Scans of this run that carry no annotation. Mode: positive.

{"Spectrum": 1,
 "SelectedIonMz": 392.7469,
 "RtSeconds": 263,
 "mz": [102.0665, 113.0560, 133.0860, 134.0917, 149.0228, 152.0732, 153.0977, 162.9542, 168.1047, 171.9485, 177.1107, 180.8848, 182.0872, 186.1274, 189.1087, 217.0958, 235.9381, 246.9142, 255.0994, 257.0869, 257.1826, 261.1288, 271.1151, 271.9300, 285.1612, 288.9116, 290.9729, 297.9933, 309.1481, 327.1646, 329.1734, 332.9352, 347.1804],
 "intensity": [81, 36, 99, 55, 41, 37, 46, 38, 40, 37, 100, 38, 44, 41, 38, 62, 43, 47, 37, 57, 38, 38, 40, 36, 46, 41, 38, 41, 71, 40, 71, 39, 49]}

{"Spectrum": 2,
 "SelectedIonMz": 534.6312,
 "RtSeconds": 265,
 "mz": [110.0716, 120.0778, 129.1008, 130.0483, 130.1029, 155.0791, 158.0888, 159.0951, 173.1278, 183.1118, 183.1492, 184.1070, 199.1086, 199.1852, 200.1400, 201.1206, 209.1248, 215.1031, 219.1433, 227.1006, 228.1298, 229.1170, 231.1500, 240.1346, 249.1264, 258.1471, 275.1703, 280.1342, 299.1732, 338.2020, 346.2040, 374.1689, 375.1712, 440.2484, 443.2209, 460.2458],
 "intensity": [12, 27, 100, 11, 11, 11, 13, 11, 16, 12, 17, 11, 15, 15, 23, 24, 11, 11, 10, 59, 12, 20, 14, 10, 18, 10, 13, 11, 13, 11, 22, 33, 14, 11, 10, 37]}

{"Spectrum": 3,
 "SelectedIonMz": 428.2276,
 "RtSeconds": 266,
 "mz": [102.0695, 120.1057, 133.0846, 134.0911, 144.0770, 177.1120, 178.1107, 181.0426, 183.0783, 186.0949, 189.0403, 207.0505, 218.1038, 221.1383, 233.0641, 262.1304, 277.0984, 278.0917, 287.1429, 322.1254, 331.2030, 365.1498, 403.2038, 425.2217, 425.7280, 426.2206, 428.2285],
 "intensity": [1, 2, 12, 1, 3, 7, 2, 1, 2, 2, 3, 2, 2, 2, 2, 2, 4, 2, 2, 2, 1, 1, 2, 7, 2, 4, 100]}

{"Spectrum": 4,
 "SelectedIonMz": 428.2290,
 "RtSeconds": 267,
 "mz": [133.0848, 144.0747, 144.9501, 159.0907, 177.1105, 189.0440, 207.0523, 218.0970, 221.1364, 227.1044, 233.0694, 259.0963, 277.0974, 278.0994, 288.1385, 321.1199, 331.1676, 369.3022, 403.7111, 425.2196, 425.7207, 426.2230, 428.2285],
 "intensity": [8, 4, 1, 2, 4, 1, 3, 2, 4, 1, 2, 1, 2, 1, 1, 1, 1, 1, 2, 3, 5, 3, 100]}

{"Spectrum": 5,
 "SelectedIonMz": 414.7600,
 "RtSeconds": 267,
 "mz": [89.0618, 102.0675, 111.0732, 124.0796, 130.0475, 131.0699, 133.0848, 134.0923, 144.0759, 146.0948, 155.0996, 159.0940, 166.0845, 177.1106, 178.1134, 221.1320, 230.1546, 253.1849, 265.1605, 274.9185, 305.1590, 331.1703, 347.1598, 347.2529, 375.1942, 391.1882],
 "intensity": [12, 20, 10, 15, 6, 7, 100, 8, 8, 10, 6, 9, 6, 64, 7, 8, 6, 7, 7, 6, 7, 12, 6, 6, 13, 10]}

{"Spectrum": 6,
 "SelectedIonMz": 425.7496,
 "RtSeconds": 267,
 "mz": [131.0710, 133.0838, 144.0766, 152.0572, 163.0267, 166.0885, 174.0710, 177.1109, 189.0448, 196.0827, 207.0516, 218.0980, 219.1203, 221.1362, 233.0679, 240.1104, 249.1125, 251.0810, 264.1111, 277.0943, 284.1385, 313.2000, 321.1244, 347.1687, 365.1476, 393.1940, 403.2065, 403.7057],
 "intensity": [18, 100, 34, 20, 24, 18, 25, 78, 30, 44, 30, 39, 14, 14, 53, 19, 29, 19, 14, 40, 25, 16, 21, 16, 14, 16, 58, 27]}

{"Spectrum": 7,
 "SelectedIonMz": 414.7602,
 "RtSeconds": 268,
 "mz": [102.0527, 102.0658, 124.0790, 127.0523, 131.0748, 133.0844, 141.0991, 144.0779, 146.0915, 159.0124, 161.9358, 166.0882, 169.0933, 177.1112, 182.0577, 199.0942, 227.1968, 228.0605, 235.0963, 235.1999, 252.0412, 267.1383, 270.1309, 290.0311, 295.1936, 295.8214, 296.9335, 302.1420, 308.7390, 326.0061, 333.1809, 352.1671],
 "intensity": [15, 16, 12, 13, 13, 100, 14, 16, 23, 13, 12, 14, 13, 44, 15, 19, 14, 13, 12, 12, 12, 12, 20, 13, 21, 13, 14, 13, 15, 15, 16, 12]}

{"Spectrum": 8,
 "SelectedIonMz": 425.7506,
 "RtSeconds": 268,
 "mz": [110.0671, 133.0842, 139.0500, 141.0991, 144.0723, 161.0603, 166.0848, 174.0715, 177.1117, 189.0437, 207.0568, 207.0936, 218.0905, 229.0462, 233.0668, 240.1644, 251.0826, 254.1505, 262.9429, 275.1262, 278.1022, 295.1944, 301.0822, 304.2083, 313.2013, 321.1186, 323.1157, 331.1785, 365.1483, 403.1237, 403.2080, 403.7034],
 "intensity": [38, 36, 42, 29, 39, 26, 30, 44, 100, 49, 25, 28, 34, 25, 32, 27, 37, 32, 26, 28, 27, 39, 27, 25, 30, 26, 26, 28, 33, 33, 36, 41]}

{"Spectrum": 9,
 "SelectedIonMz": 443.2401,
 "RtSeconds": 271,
 "mz": [57.9377, 100.0950, 102.0688, 103.0559, 117.0931, 119.0541, 120.0834, 124.0779, 129.1015, 133.0853, 135.0909, 136.0737, 144.0851, 154.8911, 160.0996, 177.1130, 195.0790, 207.0520, 214.0857, 215.1456, 219.1270, 221.1405, 256.0936, 262.1217, 277.0964, 293.1675, 325.1144, 349.1855, 365.9637, 375.1969, 397.0882, 399.9492, 421.6711, 427.2295, 427.7247, 436.3109],
 "intensity": [10, 10, 15, 11, 11, 10, 10, 17, 18, 100, 19, 10, 11, 11, 10, 14, 11, 10, 11, 11, 18, 20, 10, 13, 15, 11, 10, 11, 10, 12, 17, 10, 11, 12, 11, 10]}

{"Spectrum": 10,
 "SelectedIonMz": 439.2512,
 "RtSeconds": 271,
 "mz": [89.0623, 91.0687, 102.0671, 124.0828, 131.0738, 133.0859, 134.0902, 136.0746, 144.0757, 166.0872, 177.1104, 200.0958, 217.0908, 221.1339, 243.1219, 245.1371, 259.1187, 261.1267, 265.1578, 331.1719, 347.1625, 391.1938, 400.1003, 419.2279, 435.2157],
 "intensity": [10, 6, 26, 9, 13, 100, 7, 10, 30, 12, 94, 6, 6, 17, 9, 8, 7, 11, 6, 10, 18, 8, 8, 6, 10]}

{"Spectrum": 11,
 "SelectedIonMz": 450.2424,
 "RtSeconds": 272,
 "mz": [129.1006, 133.0860, 134.0876, 142.0363, 144.0748, 152.0641, 166.0887, 174.0714, 177.1117, 188.1017, 207.0544, 218.0988, 221.1361, 233.0697, 234.0716, 240.1080, 251.0788, 261.1273, 277.0986, 303.1100, 375.1971, 425.7307, 435.2145, 447.2360, 447.7374, 448.2404, 450.2415],
 "intensity": [1, 5, 1, 1, 5, 1, 1, 1, 10, 1, 3, 1, 2, 2, 2, 1, 2, 1, 1, 1, 2, 1, 1, 7, 4, 3, 100]}

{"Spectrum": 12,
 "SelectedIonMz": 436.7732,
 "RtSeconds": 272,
 "mz": [89.0589, 102.0670, 110.0697, 111.0706, 113.0594, 124.0805, 133.0857, 134.0911, 137.0718, 144.0760, 146.0931, 151.0949, 155.0985, 166.0903, 175.0924, 177.1114, 178.1146, 187.1458, 188.1048, 204.8912, 221.1338, 222.1429, 240.8827, 347.1662, 375.1913, 391.1864, 419.2172, 435.2230],
 "intensity": [5, 29, 7, 8, 6, 13, 100, 8, 5, 13, 9, 6, 19, 13, 6, 70, 6, 7, 5, 5, 9, 6, 5, 5, 8, 6, 5, 8]}

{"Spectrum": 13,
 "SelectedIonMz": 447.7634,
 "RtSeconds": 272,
 "mz": [102.0672, 133.0848, 144.0764, 145.0146, 155.0966, 163.0285, 166.0889, 176.0678, 177.1113, 188.0998, 196.0830, 199.0903, 207.0538, 218.0992, 221.1380, 233.0677, 240.1116, 251.0776, 261.1310, 262.1257, 277.1021, 284.1349, 293.1459, 303.1400, 350.1891, 365.1475, 419.2258, 425.2201, 425.7137],
 "intensity": [12, 100, 32, 18, 13, 15, 13, 17, 73, 13, 41, 16, 17, 26, 15, 35, 16, 25, 14, 15, 23, 14, 21, 13, 14, 22, 14, 20, 20]}

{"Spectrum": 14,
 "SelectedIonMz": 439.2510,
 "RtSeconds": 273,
 "mz": [102.0695, 116.0772, 120.0802, 126.9896, 131.0685, 133.0857, 144.0738, 166.0828, 173.0633, 177.1106, 178.1125, 187.1394, 187.8725, 188.1505, 192.0918, 211.1178, 217.1065, 218.1530, 219.0791, 221.1380, 226.1135, 226.9153, 244.1143, 244.1671, 254.1474, 255.9664, 287.1424, 287.9631, 331.2834, 336.1711, 375.1969, 393.1961, 406.6836, 419.2186, 420.2206, 437.1417],
 "intensity": [16, 17, 34, 19, 18, 100, 27, 27, 17, 82, 18, 24, 17, 17, 18, 16, 20, 16, 26, 31, 16, 16, 16, 22, 17, 17, 25, 17, 16, 17, 17, 19, 16, 20, 18, 16]}

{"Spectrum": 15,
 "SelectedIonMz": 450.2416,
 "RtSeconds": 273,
 "mz": [120.0814, 129.1005, 131.0696, 133.0846, 161.0618, 174.0794, 175.0959, 177.1124, 188.0989, 195.1148, 198.9877, 199.0662, 218.1021, 227.0987, 232.0553, 233.0688, 235.1176, 251.0791, 277.0939, 284.1339, 294.1826, 295.1824, 305.1497, 313.2139, 382.1439, 386.1958, 421.2100, 425.2175, 426.2279, 442.7201, 447.2301, 447.7303, 448.1025, 450.2418],
 "intensity": [11, 7, 9, 7, 5, 4, 5, 5, 7, 6, 4, 5, 5, 4, 5, 9, 5, 8, 7, 6, 5, 5, 6, 7, 4, 5, 7, 8, 4, 5, 10, 7, 5, 100]}

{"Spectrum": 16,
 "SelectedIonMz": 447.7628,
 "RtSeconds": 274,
 "mz": [133.0832, 135.0985, 141.0259, 144.0746, 156.0733, 161.0668, 166.0868, 173.1277, 174.0742, 177.1087, 178.1152, 179.1087, 211.0860, 217.1059, 218.0959, 218.1357, 225.1371, 233.0667, 238.0037, 240.1093, 244.0408, 251.0744, 251.1521, 262.0992, 271.1238, 277.0914, 283.1631, 309.1947, 317.2068, 322.6679, 331.1858, 347.1937, 359.2451, 391.1826, 418.6560, 425.2029],
 "intensity": [94, 32, 35, 56, 31, 39, 74, 34, 35, 100, 53, 33, 33, 36, 36, 34, 31, 46, 33, 32, 31, 67, 38, 31, 51, 82, 33, 41, 38, 42, 33, 33, 41, 38, 35, 45]}

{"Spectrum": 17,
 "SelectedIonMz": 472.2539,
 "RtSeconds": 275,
 "mz": [120.0468, 133.0853, 142.9753, 144.0758, 166.0879, 175.0961, 177.1125, 178.1121, 199.0940, 218.0965, 221.1380, 233.0727, 251.0770, 262.1250, 265.1661, 284.1289, 287.1406, 303.1127, 306.1609, 312.1468, 359.2789, 435.2250, 469.2454, 469.7500, 470.2438, 472.2549],
 "intensity": [1, 3, 1, 7, 4, 1, 4, 2, 1, 2, 3, 2, 2, 1, 2, 2, 1, 1, 1, 2, 1, 2, 7, 6, 3, 100]}

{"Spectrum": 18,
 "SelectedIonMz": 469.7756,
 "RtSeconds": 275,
 "mz": [89.0616, 124.0814, 129.1020, 133.0862, 144.0761, 145.0181, 166.0877, 175.0964, 177.1112, 178.1161, 188.1019, 189.0443, 196.0826, 201.1144, 207.0493, 221.1383, 233.0682, 234.0702, 240.1132, 243.1176, 277.0944, 287.1409, 305.1534, 437.2328, 447.2364, 447.7346],
 "intensity": [12, 25, 11, 100, 84, 13, 38, 12, 81, 13, 18, 11, 13, 11, 13, 17, 22, 16, 30, 15, 14, 11, 11, 12, 22, 20]}

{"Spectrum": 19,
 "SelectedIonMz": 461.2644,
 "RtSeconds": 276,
 "mz": [102.0661, 120.0791, 124.0791, 131.0704, 133.0857, 134.0888, 144.0763, 146.0932, 155.1009, 166.0889, 175.0953, 177.1108, 178.1129, 188.0973, 199.0925, 217.0862, 217.1075, 221.1375, 263.1041, 265.1620, 305.1560, 331.1710, 347.1649, 348.1759, 375.2009, 419.2206],
 "intensity": [16, 8, 8, 7, 100, 6, 36, 6, 9, 14, 7, 55, 9, 8, 5, 6, 5, 18, 4, 4, 5, 7, 4, 5, 6, 6]}

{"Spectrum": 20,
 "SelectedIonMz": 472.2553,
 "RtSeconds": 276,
 "mz": [133.0856, 144.0761, 145.0147, 166.0895, 174.0710, 177.1105, 188.1018, 189.0415, 196.0835, 210.1181, 218.0983, 221.1361, 233.0676, 240.1110, 243.1130, 251.0784, 262.1240, 277.0944, 283.1699, 315.1714, 331.1745, 375.1965, 376.1915, 447.2308, 469.2452, 469.7492, 470.2471, 472.2544],
 "intensity": [6, 7, 1, 2, 1, 7, 2, 1, 1, 1, 2, 2, 2, 1, 1, 1, 1, 3, 1, 1, 1, 2, 1, 2, 9, 5, 2, 100]}

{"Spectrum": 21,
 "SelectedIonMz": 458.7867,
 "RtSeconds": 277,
 "mz": [102.0674, 124.0784, 131.0678, 133.0850, 134.0876, 144.0770, 146.0947, 155.0980, 166.0889, 168.1122, 175.0940, 177.1115, 178.1178, 188.1026, 199.0915, 221.1345, 235.1149, 243.1170, 259.1117, 261.1250, 265.1626, 287.1417, 305.1604, 306.1564, 325.0861, 375.1961, 375.2661, 391.1953, 419.2222, 435.2296, 456.2475],
 "intensity": [16, 17, 5, 100, 9, 24, 8, 13, 11, 10, 7, 72, 6, 8, 9, 12, 7, 6, 7, 6, 6, 7, 5, 9, 5, 5, 8, 9, 7, 9, 6]}

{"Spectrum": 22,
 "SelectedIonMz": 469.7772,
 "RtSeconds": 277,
 "mz": [129.1016, 133.0852, 134.0892, 144.0759, 145.0785, 161.0649, 166.0891, 177.1106, 178.1152, 188.1028, 189.0434, 196.0849, 218.0984, 221.1373, 233.0687, 240.1136, 251.0780, 262.1230, 265.1596, 277.0923, 284.1364, 303.1424, 321.1192, 331.1656, 349.1853, 350.1705, 419.2203, 447.2292],
 "intensity": [12, 100, 11, 38, 10, 15, 22, 89, 13, 15, 12, 12, 12, 19, 20, 15, 20, 14, 12, 20, 13, 10, 11, 10, 10, 11, 11, 16]}

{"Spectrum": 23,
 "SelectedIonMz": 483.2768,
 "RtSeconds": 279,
 "mz": [102.0667, 103.0579, 117.0924, 124.0814, 130.0520, 133.0860, 134.0888, 136.1192, 141.1439, 144.0754, 147.1288, 155.0987, 166.0928, 175.0944, 177.1128, 178.1164, 179.1225, 180.1050, 199.0935, 217.1055, 221.1379, 265.1605, 289.1238, 331.1701, 347.1602, 375.1938, 393.2060, 435.2220, 437.2231, 479.2435],
 "intensity": [16, 7, 8, 14, 7, 100, 15, 6, 7, 35, 7, 9, 10, 7, 60, 12, 13, 8, 6, 8, 16, 8, 7, 8, 6, 9, 7, 11, 6, 14]}

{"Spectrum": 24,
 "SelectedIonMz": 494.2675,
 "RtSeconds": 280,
 "mz": [120.0813, 133.0849, 134.0923, 144.0755, 166.0900, 177.1102, 188.1007, 196.0860, 199.0985, 201.1272, 218.0987, 221.1369, 233.0703, 261.1307, 309.1845, 321.1174, 331.1710, 343.1644, 365.1458, 375.1906, 419.2203, 437.2362, 469.2449, 491.2586, 491.7608, 492.2586, 494.2682],
 "intensity": [1, 8, 2, 6, 3, 7, 2, 1, 1, 1, 1, 3, 1, 2, 1, 1, 1, 1, 1, 1, 1, 1, 1, 7, 7, 2, 100]}

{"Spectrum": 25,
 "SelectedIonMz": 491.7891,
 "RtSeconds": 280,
 "mz": [102.0662, 133.0847, 134.0899, 136.0751, 144.0755, 146.0921, 163.0352, 166.0894, 174.0718, 175.0928, 177.1108, 178.1132, 188.1019, 221.1368, 240.1125, 243.1171, 262.1232, 277.0963, 284.1415, 303.1180, 306.1567, 365.1464, 391.1878, 419.2263, 469.2482, 479.2459, 481.2673],
 "intensity": [17, 100, 14, 8, 53, 9, 8, 30, 10, 8, 78, 8, 13, 27, 11, 8, 10, 16, 11, 11, 9, 8, 10, 9, 12, 9, 8]}

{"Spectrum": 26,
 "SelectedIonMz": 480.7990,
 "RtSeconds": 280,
 "mz": [102.0668, 111.0720, 120.0806, 124.0804, 131.0695, 133.0850, 134.0893, 144.0759, 146.0918, 155.0966, 159.0985, 166.0882, 175.0950, 177.1114, 178.1148, 199.0934, 221.1374, 222.1387, 239.1482, 253.1690, 283.1737, 287.1430, 347.1674, 391.1958, 419.2195, 435.2134, 468.2370, 479.2437],
 "intensity": [17, 6, 4, 16, 4, 100, 9, 26, 11, 12, 4, 9, 11, 42, 5, 5, 14, 5, 6, 5, 3, 4, 4, 6, 3, 4, 4, 7]}

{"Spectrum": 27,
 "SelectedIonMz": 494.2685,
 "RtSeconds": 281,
 "mz": [122.0627, 131.0702, 133.0856, 144.0748, 166.0875, 177.1110, 188.1019, 189.0404, 221.1366, 233.0689, 240.1169, 251.0800, 262.1216, 278.0984, 283.1766, 331.1696, 375.1947, 435.2288, 463.2516, 469.2524, 469.7435, 479.2522, 491.2603, 491.7621, 492.2621, 494.2681],
 "intensity": [2, 2, 6, 4, 4, 10, 2, 1, 4, 2, 2, 2, 2, 1, 1, 1, 1, 1, 1, 1, 3, 2, 6, 6, 2, 100]}

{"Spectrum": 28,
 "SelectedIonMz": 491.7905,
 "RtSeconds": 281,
 "mz": [102.0679, 133.0853, 134.0890, 144.0766, 146.0920, 166.0883, 174.0733, 177.1107, 178.1161, 196.0814, 199.0951, 201.1046, 221.1362, 233.0669, 240.1117, 251.0822, 262.1211, 265.1615, 277.0956, 284.1384, 315.1601, 331.1700, 409.1746, 447.2269, 469.2430],
 "intensity": [7, 100, 7, 61, 8, 17, 8, 50, 7, 8, 10, 7, 11, 16, 21, 10, 17, 8, 11, 17, 7, 11, 7, 9, 18]}

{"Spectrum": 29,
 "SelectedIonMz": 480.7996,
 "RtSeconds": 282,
 "mz": [102.0678, 102.0976, 117.0914, 124.0805, 130.0552, 133.0851, 144.0766, 146.0906, 155.0981, 156.0832, 166.0843, 172.1075, 177.1110, 178.1098, 188.1029, 221.1351, 243.1142, 265.1263, 265.1646, 309.1808, 313.1788, 334.1770, 347.1591, 378.2214, 383.9995, 419.2216, 430.9173, 435.2206, 437.2326, 463.2500, 479.2478],
 "intensity": [23, 5, 7, 24, 6, 100, 16, 10, 9, 6, 15, 6, 60, 9, 13, 10, 5, 6, 8, 7, 7, 7, 7, 6, 6, 6, 6, 8, 8, 6, 13]}

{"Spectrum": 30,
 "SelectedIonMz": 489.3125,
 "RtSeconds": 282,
 "mz": [80.8987, 102.0676, 110.0702, 113.0603, 124.0822, 131.0694, 133.0852, 144.0750, 146.0931, 153.0411, 166.0906, 174.1082, 175.0972, 177.1104, 178.1114, 188.1003, 209.1037, 218.0981, 221.1355, 233.0636, 251.0804, 267.1149, 270.1230, 287.1641, 300.9395, 303.1125, 309.1869, 315.1561, 316.6970, 331.2119, 409.1789, 435.2212, 469.2487, 471.7480],
 "intensity": [14, 40, 33, 20, 18, 22, 100, 35, 17, 14, 38, 14, 13, 96, 17, 26, 18, 21, 18, 14, 16, 13, 13, 14, 15, 15, 13, 14, 13, 28, 15, 18, 23, 13]}

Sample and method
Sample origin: Homo sapiens
Instrument: maXis
Study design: Human gastrointestinal mucosal biopsies and stool were profiled by untargeted LC-MS metabolomics. Aqueous and organic extraction fractions were measured separately.
Material: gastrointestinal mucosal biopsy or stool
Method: aqueous extract, maXis
Study: Human dataset
Keywords: Human, Gastrointestinal tract
